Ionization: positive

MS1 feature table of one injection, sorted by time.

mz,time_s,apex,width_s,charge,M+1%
178.998,605,1.7e1,17,-,-
110.978,605,7.3e0,5,-,-
113.018,605,6.1e0,14,-,-
124.961,606,9.1e0,12,-,-
243.895,607,2.4e1,15,1,21
111.119,607,2.2e1,9,-,-
142.992,607,1.8e1,9,-,-
297.095,607,1.7e1,11,-,-
149.133,607,1.1e1,14,-,-
109.109,607,7.1e0,9,-,-
197.160,607,6.1e0,5,-,-
341.904,607,4.1e0,5,-,-
209.197,608,3.4e1,18,-,-
181.929,608,1.9e1,7,-,-
149.937,608,1.3e1,18,-,-
121.105,608,1.0e1,20,-,-
112.960,608,1.0e1,16,-,-
399.117,608,4.1e0,13,-,-
297.254,609,2.9e1,7,-,-
125.967,609,2.5e1,10,-,-
373.163,609,1.0e1,11,-,-
109.105,609,6.8e0,14,-,-
185.928,610,1.7e1,12,-,-
130.972,610,1.0e1,16,-,-
201.985,610,6.1e0,15,-,-
112.019,611,3.0e1,13,-,-
111.122,611,1.7e1,10,-,-
162.994,611,1.4e1,7,-,-
153.131,612,2.3e1,14,-,-
365.294,613,7.1e0,8,-,-
337.243,614,1.8e1,20,1,30
136.125,614,1.2e1,5,-,-
108.962,614,1.1e1,12,-,-
192.187,614,1.0e1,11,-,-
164.990,614,7.1e0,11,-,-
155.978,614,6.1e0,7,-,-
376.319,615,1.1e1,15,-,-
111.965,615,4.1e0,10,-,-
140.961,616,2.8e1,4,-,-
109.972,617,1.1e1,9,-,-
119.960,618,8.1e0,9,-,-
304.881,618,7.1e0,7,-,-
103.969,618,7.1e0,18,-,-
133.933,619,7.1e0,8,-,-
382.326,620,7.1e0,6,-,-
127.977,620,4.1e0,17,-,-
125.970,621,2.6e1,42,-,-
185.932,621,1.9e1,11,-,-
418.771,621,4.1e0,7,-,-
244.896,622,7.1e0,8,-,-
254.874,622,6.1e0,5,-,-
211.438,623,6.1e0,20,-,-
306.895,624,1.2e1,5,-,-
108.519,625,1.1e1,29,-,-
189.939,625,9.1e0,10,-,-
211.431,625,8.1e0,16,-,-
149.029,625,6.1e0,9,-,-
182.968,626,2.9e1,56,-,-
354.284,626,1.8e1,8,-,-
518.347,626,1.6e1,15,-,-
293.895,626,1.1e1,7,-,-
284.916,626,8.1e0,13,-,-
111.527,627,1.2e1,5,-,-
181.936,627,1.1e1,12,-,-
130.974,627,1.0e1,14,-,-
186.927,627,1.0e1,18,-,-
113.018,627,7.7e0,18,-,-
392.296,627,6.8e0,6,-,-
146.959,627,6.1e0,10,-,-
108.909,627,4.1e0,7,-,-
187.931,628,3.1e1,27,-,-
284.922,628,9.0e0,10,-,-
100.326,628,7.1e0,5,-,-
170.104,628,6.1e0,4,-,-
109.518,630,8.1e0,14,-,-
354.293,631,2.7e1,9,-,-
128.953,631,9.1e0,18,-,-
189.932,632,1.3e1,9,-,-
126.969,632,9.1e0,14,-,-
159.971,632,7.1e0,6,-,-
100.069,633,9.1e0,4,-,-
112.019,634,3.3e1,6,-,-
135.976,634,2.2e1,28,-,-
185.930,634,1.8e1,52,-,-
100.153,634,4.4e0,6,-,-
154.972,635,2.4e1,10,-,-
141.994,635,1.3e1,7,-,-
244.894,636,1.0e1,6,-,-
185.992,636,7.1e0,12,-,-
245.890,637,1.3e1,15,-,-
108.963,637,9.1e0,12,-,-
299.088,637,3.0e0,13,-,-
291.899,638,1.6e1,17,-,-
313.919,638,8.1e0,10,-,-
116.974,638,7.9e0,6,-,-
111.970,638,5.2e0,11,-,-
158.006,639,1.1e1,30,-,-
267.906,639,1.0e1,15,-,-
181.930,640,2.2e1,11,-,-
184.933,640,1.6e1,9,-,-
250.878,640,1.4e1,8,-,-
391.289,641,1.0e1,7,-,-
118.969,641,9.1e0,10,-,-
121.964,641,6.1e0,7,-,-
140.955,642,3.0e1,12,-,-
154.975,642,2.0e1,17,-,-
202.133,642,1.1e1,12,-,-
103.965,642,7.1e0,28,-,-
146.962,643,6.1e0,6,-,-
172.983,643,5.1e0,12,-,-
211.430,643,4.1e0,7,-,-
500.320,644,6.1e0,9,-,-
100.079,644,5.1e0,9,-,-
108.914,644,4.1e0,12,-,-
178.998,645,1.1e1,10,-,-
124.968,645,9.1e0,19,-,-
285.921,645,6.1e0,11,-,-
100.366,647,4.6e0,8,-,-
137.968,648,2.6e1,7,-,-
297.089,648,2.5e1,8,-,-
154.971,648,2.4e1,6,-,-
102.507,648,1.2e1,15,-,-
110.982,648,1.0e1,7,-,-
128.034,648,9.1e0,5,-,-
149.029,648,6.1e0,17,-,-
109.516,648,5.1e0,15,-,-
391.299,649,1.6e1,7,-,-
147.941,649,1.6e1,6,-,-
189.936,649,1.1e1,17,-,-
223.073,649,7.1e0,9,-,-
142.998,650,2.4e1,13,-,-
112.959,650,1.0e1,10,-,-
183.932,650,9.2e0,9,-,-
250.873,651,1.3e1,9,-,-
153.134,651,9.1e0,11,-,-
128.955,653,1.1e1,13,-,-
112.964,653,1.0e1,21,-,-
149.995,653,5.1e0,8,-,-
243.890,654,3.1e1,14,-,-
137.970,654,3.0e1,13,-,-
108.520,654,1.1e1,6,-,-
133.936,654,6.1e0,16,-,-
110.975,656,6.0e0,10,-,-
149.939,657,1.6e1,10,-,-
114.966,657,1.5e1,15,-,-
101.072,657,1.4e1,20,-,-
250.868,657,1.1e1,10,-,-
391.288,657,1.0e1,6,-,-
102.010,657,7.1e0,7,-,-
108.909,657,5.1e0,15,-,-
286.901,657,5.0e0,8,-,-
137.968,658,3.1e1,11,-,-
100.960,658,1.7e1,13,-,-
297.080,658,1.0e1,10,-,-
113.019,658,7.7e0,6,-,-
110.981,658,7.1e0,8,-,-
181.934,659,1.4e1,18,-,-
295.895,659,6.8e0,9,-,-
178.996,660,1.6e1,9,-,-
125.966,660,1.4e1,14,-,-
147.939,660,1.2e1,9,-,-
109.971,660,1.1e1,8,-,-
118.967,661,8.7e0,15,-,-
187.931,662,3.2e1,10,-,-
184.930,662,1.4e1,16,-,-
252.868,662,1.2e1,35,-,-
202.434,662,4.1e0,11,-,-
102.510,664,1.6e1,59,-,-
293.896,664,9.1e0,12,-,-
155.972,665,1.0e1,8,-,-
183.927,665,8.1e0,14,-,-
102.014,665,7.1e0,13,-,-
188.987,665,6.1e0,6,-,-
111.523,668,2.0e1,6,-,-
114.962,668,1.1e1,5,-,-
186.929,668,1.1e1,12,-,-
478.312,669,3.0e1,7,-,-
243.896,669,2.3e1,7,-,-
112.961,669,1.0e1,12,-,-
149.025,669,6.1e0,6,-,-
241.889,671,1.0e1,7,-,-
119.960,673,1.4e1,9,-,-
297.093,674,1.5e1,15,-,-
245.890,674,1.2e1,21,-,-
109.970,674,7.1e0,6,-,-
108.519,675,1.7e1,9,-,-
100.964,675,1.5e1,19,-,-
124.965,675,1.3e1,8,-,-
189.934,675,1.2e1,12,-,-
223.995,675,1.2e1,27,-,-
242.886,675,4.1e0,8,-,-
243.894,676,2.8e1,26,-,-
140.960,676,2.8e1,9,-,-
313.914,676,1.4e1,13,-,-
154.974,677,2.8e1,42,-,-
101.073,677,1.2e1,8,-,-
128.957,677,1.1e1,9,-,-
102.010,677,6.1e0,7,-,-
113.941,677,6.1e0,5,-,-
140.955,679,2.0e1,11,-,-
